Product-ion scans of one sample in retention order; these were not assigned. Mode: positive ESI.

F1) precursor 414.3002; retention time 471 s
m/z (Th)|height
76.0395|5
79.9356|2
135.1169|4
147.1169|3
158.0811|5
161.1332|3
201.1639|6
213.1633|4
215.1804|5
243.2118|2
277.0953|3
297.2564|3
304.1903|2
321.2579|10
339.2679|23
354.2065|2
354.3008|4
396.2142|5
396.2539|5
396.2899|5
407.9979|5
414.3029|100

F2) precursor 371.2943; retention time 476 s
m/z (Th)|height
370.0728|6
371.0728|12
371.1209|10
371.2397|93
371.2950|100

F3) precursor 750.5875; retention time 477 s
m/z (Th)|height
339.2682|6
371.2928|45
388.3194|100
406.3300|11

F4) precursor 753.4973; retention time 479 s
m/z (Th)|height
753.4939|100

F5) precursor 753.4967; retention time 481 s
m/z (Th)|height
753.4937|100
753.6626|3

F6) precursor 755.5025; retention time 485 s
m/z (Th)|height
753.4938|45
755.4997|100

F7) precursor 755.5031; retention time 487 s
m/z (Th)|height
753.4937|47
755.4996|100

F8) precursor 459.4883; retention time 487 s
m/z (Th)|height
230.2470|100

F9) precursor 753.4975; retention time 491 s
m/z (Th)|height
753.4946|100

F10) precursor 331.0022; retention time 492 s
m/z (Th)|height
61.8930|40
88.0750|100
123.1172|29
135.1163|47
180.1134|39
196.1648|31
229.1232|46
271.1725|56
299.2000|68
313.1828|70
313.2165|74
313.2516|34

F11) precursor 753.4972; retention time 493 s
m/z (Th)|height
753.4951|100

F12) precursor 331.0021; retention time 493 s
m/z (Th)|height
271.1690|59
273.1590|100
285.1839|42
299.2000|58
313.1815|52
313.2159|87

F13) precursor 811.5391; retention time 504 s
m/z (Th)|height
811.5352|100
811.7229|3

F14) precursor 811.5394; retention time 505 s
m/z (Th)|height
811.5359|100
811.6669|3

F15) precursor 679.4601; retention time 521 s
m/z (Th)|height
679.4581|100

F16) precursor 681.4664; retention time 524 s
m/z (Th)|height
680.4606|53
680.5584|2
680.6052|2
681.4634|100
681.5620|3
681.6078|3

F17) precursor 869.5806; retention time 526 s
m/z (Th)|height
869.5767|100
869.7211|4
869.7843|4

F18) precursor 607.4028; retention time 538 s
m/z (Th)|height
607.4003|100

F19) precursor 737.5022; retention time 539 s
m/z (Th)|height
737.4999|100

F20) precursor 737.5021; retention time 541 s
m/z (Th)|height
737.4999|100

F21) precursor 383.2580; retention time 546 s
m/z (Th)|height
382.0644|27
382.1208|15
383.0782|100
383.1285|46
383.2346|60

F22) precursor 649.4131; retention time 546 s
m/z (Th)|height
649.4111|100

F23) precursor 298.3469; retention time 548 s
m/z (Th)|height
298.0771|24
298.1193|3
298.3457|100

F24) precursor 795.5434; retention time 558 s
m/z (Th)|height
795.5403|100

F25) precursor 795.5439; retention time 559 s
m/z (Th)|height
795.5412|100

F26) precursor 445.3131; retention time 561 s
m/z (Th)|height
444.2997|17
445.3114|100

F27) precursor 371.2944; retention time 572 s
m/z (Th)|height
95.0850|5
109.1006|7
115.0748|6
121.1007|6
135.1163|10
147.1163|7
149.1320|9
161.1319|7
163.1476|6
175.1476|5
201.1630|7
203.1786|5
215.1788|12
229.1941|5
235.1686|7
243.2098|6
249.1842|6
261.1842|12
263.2000|5
275.1998|13
339.2669|6
371.2950|100

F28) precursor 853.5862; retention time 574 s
m/z (Th)|height
853.5815|100

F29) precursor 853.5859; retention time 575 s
m/z (Th)|height
853.5818|100
853.7190|5
853.7862|4

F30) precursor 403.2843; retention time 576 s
m/z (Th)|height
149.0958|48
325.2479|61
353.2464|63
371.2551|56
385.2745|100

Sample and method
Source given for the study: environmental samples
Mass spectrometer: LTQ Orbitrap Elite
Sample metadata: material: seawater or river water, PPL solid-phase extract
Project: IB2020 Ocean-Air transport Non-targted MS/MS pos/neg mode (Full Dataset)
